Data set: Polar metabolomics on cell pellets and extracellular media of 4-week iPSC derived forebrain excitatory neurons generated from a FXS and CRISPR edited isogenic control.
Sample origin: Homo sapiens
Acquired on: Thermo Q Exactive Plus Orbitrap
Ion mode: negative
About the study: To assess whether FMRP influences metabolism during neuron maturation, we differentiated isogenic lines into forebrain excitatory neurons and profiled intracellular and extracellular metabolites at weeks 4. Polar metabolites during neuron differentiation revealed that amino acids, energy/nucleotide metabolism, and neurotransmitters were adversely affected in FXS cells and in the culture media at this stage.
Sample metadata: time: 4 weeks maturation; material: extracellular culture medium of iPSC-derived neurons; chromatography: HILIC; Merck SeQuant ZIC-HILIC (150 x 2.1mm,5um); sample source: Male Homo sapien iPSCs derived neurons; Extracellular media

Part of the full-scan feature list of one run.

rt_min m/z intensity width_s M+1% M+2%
2.67 135.067 1.0e6 40 - -
2.67 159.030 1.0e6 38 - -
2.67 200.057 9.7e5 40 - -
2.67 203.093 9.5e5 40 - -
2.67 118.004 9.3e5 18 - -
2.67 237.089 8.6e5 26 12 3
2.67 142.040 8.5e5 40 - -
2.67 110.024 8.3e5 40 - -
2.67 151.062 8.3e5 41 - -
2.67 140.046 8.2e5 40 - -
2.67 176.082 7.6e5 36 - -
2.67 193.073 7.5e5 40 - -
2.67 255.100 7.4e5 14 - -
2.67 144.019 6.7e5 37 - -
2.67 230.105 6.7e5 36 - -
2.67 115.029 6.3e5 36 - -
2.67 79.029 6.1e5 57 - -
2.67 170.046 5.9e5 37 - -
2.67 180.077 5.7e5 26 - -
2.67 149.035 5.6e5 27 - -
2.67 190.062 5.6e5 18 - -
2.67 242.105 5.5e5 34 - -
2.67 227.105 5.3e5 25 6 -
2.67 189.041 5.2e5 40 - -
2.67 172.051 5.1e5 37 - -
2.67 117.045 5.0e5 40 - -
2.67 119.043 5.0e5 37 - -
2.67 141.030 4.7e5 26 - -
2.67 123.030 4.7e5 40 - -
2.67 146.046 4.6e5 31 - -
2.67 108.032 4.5e5 51 - -
2.67 174.041 4.5e5 26 - -
2.67 230.068 4.3e5 36 - -
2.67 137.071 4.1e5 58 - -
2.67 266.116 4.0e5 27 - -
2.67 269.116 3.8e5 27 - -
2.67 219.088 3.7e5 28 - -
2.67 267.100 3.7e5 18 - -
2.67 126.019 3.6e5 58 - -
2.67 96.032 3.5e5 30 - -
2.67 141.020 3.5e5 30 - -
2.67 152.082 3.5e5 57 - -
2.67 188.082 3.4e5 26 - -
2.67 178.073 3.4e5 30 - -
2.67 164.057 3.3e5 21 - -
2.67 215.068 3.3e5 24 - -
2.67 186.042 3.1e5 38 - -
2.67 268.096 3.0e5 4 - -
2.67 137.058 3.0e5 13 - -
2.67 84.019 3.0e5 14 - -
2.67 179.093 2.9e5 40 - -
2.67 249.090 2.9e5 20 - -
2.67 174.030 2.8e5 24 - -
2.67 242.068 2.8e5 14 - -
2.67 226.085 2.8e5 21 - -
2.67 160.087 2.7e5 9 - -
2.67 238.085 2.6e5 18 - -
2.67 221.068 2.5e5 12 - -
2.67 103.029 2.5e5 41 - -
2.67 238.074 2.4e5 14 - -
2.67 201.041 2.4e5 26 - -
2.67 217.109 2.4e5 20 - -
2.67 110.071 2.4e5 24 - -
2.67 84.044 2.4e5 27 - -
2.67 192.041 2.3e5 38 - -
2.67 280.132 2.3e5 13 - -
2.67 174.050 2.3e5 10 - -
2.67 245.116 2.2e5 16 - -
2.67 250.085 2.2e5 26 - -
2.67 256.096 2.1e5 26 - -
2.67 195.088 2.1e5 11 - -
2.67 265.121 2.1e5 22 - -
2.67 276.101 1.9e5 20 - -
2.67 263.105 1.8e5 24 - -
2.67 245.079 1.8e5 11 - -
2.67 154.025 1.8e5 7 - -
2.67 252.090 1.7e5 16 - -
2.67 291.112 1.6e5 10 - -
2.67 283.132 1.6e5 24 - -
2.67 287.127 1.6e5 7 - -
2.67 293.127 1.5e5 9 - -
2.67 209.068 1.5e5 6 - -
2.67 243.064 1.3e5 4 - -
2.67 312.122 1.3e5 14 - -
2.67 282.111 3.6e5 22 - -
2.67 253.121 3.2e5 24 - -
2.67 229.073 2.4e5 13 - -
2.67 430.077 1.7e5 20 - -
2.67 498.014 1.6e5 47 - -
2.67 261.111 1.6e5 13 - -
2.69 89.013 1.1e6 38 - -
2.69 228.089 1.0e6 36 12 -
2.69 156.056 9.8e5 41 - -
2.69 119.060 9.5e5 58 - -
2.69 191.093 9.4e5 40 - -
2.69 164.082 9.1e5 58 - -
2.69 158.072 8.0e5 57 - -
2.69 158.035 8.0e5 38 - -
2.69 229.084 7.4e5 20 - -
2.69 199.062 7.2e5 36 - -
2.69 162.030 6.8e5 40 - -
2.69 185.046 6.1e5 40 - -
2.69 240.089 5.5e5 14 - -
2.69 197.083 5.3e5 26 - -
2.69 218.104 5.3e5 40 - -
2.69 201.089 5.2e5 40 - -
2.69 215.094 4.9e5 37 - -
2.69 207.088 4.5e5 30 - -
2.69 226.110 3.7e5 34 - -
2.69 186.067 3.5e5 37 - -
2.69 217.084 3.5e5 24 - -
2.69 215.057 3.3e5 26 - -
2.69 199.098 3.1e5 23 - -
2.69 156.031 2.8e5 20 - -
2.69 231.089 2.7e5 34 - -
2.69 205.109 2.3e5 9 - -
2.69 174.086 2.1e5 26 - -
2.69 197.046 2.1e5 13 - -
2.69 256.121 1.9e5 24 - -
2.69 195.052 1.9e5 7 - -
2.69 235.083 1.8e5 16 - -
2.69 260.115 1.7e5 23 - -
2.69 228.100 1.6e5 4 - -
2.69 211.062 1.6e5 9 - -
2.69 169.061 1.5e5 7 - -
2.69 306.112 1.4e5 16 - -
2.69 223.083 1.4e5 3 - -
2.69 275.090 1.3e5 4 - -
2.69 259.132 1.2e5 6 - -
2.69 335.138 1.2e5 13 - -
2.69 242.080 1.2e5 10 - -
2.69 261.090 1.2e5 4 - -
2.70 398.109 2.0e5 39 - -
2.72 126.066 1.5e5 10 - -
2.72 258.111 1.5e5 7 - -
2.72 286.106 1.2e5 11 - -
2.72 266.080 1.2e5 14 - -
2.72 242.088 1.1e5 4 - -
2.74 252.100 4.5e5 37 - -
2.74 83.032 2.3e5 43 - -
2.74 260.079 1.5e5 6 - -
2.74 243.089 1.3e5 4 - -
2.74 323.138 1.2e5 9 - -
2.74 242.116 1.1e5 4 - -
2.74 371.060 2.5e5 17 37 -
2.77 336.132 6.7e5 22 - -
2.79 131.070 2.5e5 31 - -
2.79 142.061 1.6e5 6 - -
2.79 209.068 1.5e5 6 - -
2.81 735.228 3.2e5 24 - -
2.81 221.068 1.4e5 4 - -
2.81 77.013 1.4e5 7 - -
2.81 229.109 1.4e5 4 - -
2.81 399.126 1.4e5 21 - -
2.83 129.030 2.0e5 7 - -
2.86 142.050 2.0e5 83 - -
2.93 100.039 9.4e5 58 - -
2.93 162.078 9.4e5 40 - -
2.93 211.073 8.7e5 40 - -
2.93 243.100 8.2e5 9 - -
2.93 205.073 8.1e5 40 - -
2.93 104.024 7.9e5 10 - -
2.93 239.105 7.5e5 30 - -
2.93 241.084 6.8e5 10 - -
2.93 199.073 6.4e5 38 - -
2.93 224.094 5.7e5 36 - -
2.93 257.116 5.3e5 9 - -
2.93 217.073 5.3e5 36 - -
2.93 187.073 5.1e5 38 - -
2.93 253.085 4.8e5 9 - -
2.93 126.030 4.6e5 40 - -
2.93 93.045 4.3e5 43 - -
2.93 220.084 4.1e5 7 - -
2.93 168.041 3.9e5 40 - -
2.93 246.100 3.6e5 10 - -
2.93 231.100 3.5e5 7 - -
2.93 234.100 3.3e5 7 - -
2.93 294.111 3.1e5 4 - -
2.93 176.093 3.1e5 40 - -
2.93 258.100 3.1e5 7 - -
2.93 122.024 3.1e5 47 - -
2.93 259.095 2.9e5 11 - -
2.93 244.120 2.6e5 3 - -
2.93 273.111 2.6e5 6 - -
2.93 129.030 2.6e5 7 - -
2.93 256.084 2.6e5 7 - -
2.93 239.069 2.5e5 12 - -
2.93 162.041 2.3e5 7 - -
2.93 221.068 2.3e5 7 - -
2.93 271.132 2.2e5 4 - -
2.93 98.948 2.2e5 6 - -
2.93 217.109 2.2e5 7 - -
2.93 112.014 2.1e5 38 - -
2.93 211.062 2.0e5 6 - -
2.93 184.097 2.0e5 16 - -
2.93 209.068 2.0e5 10 - -
2.93 309.122 1.9e5 4 - -
2.93 211.081 1.8e5 7 - -
2.93 233.068 1.8e5 9 - -
2.93 232.120 1.8e5 7 - -
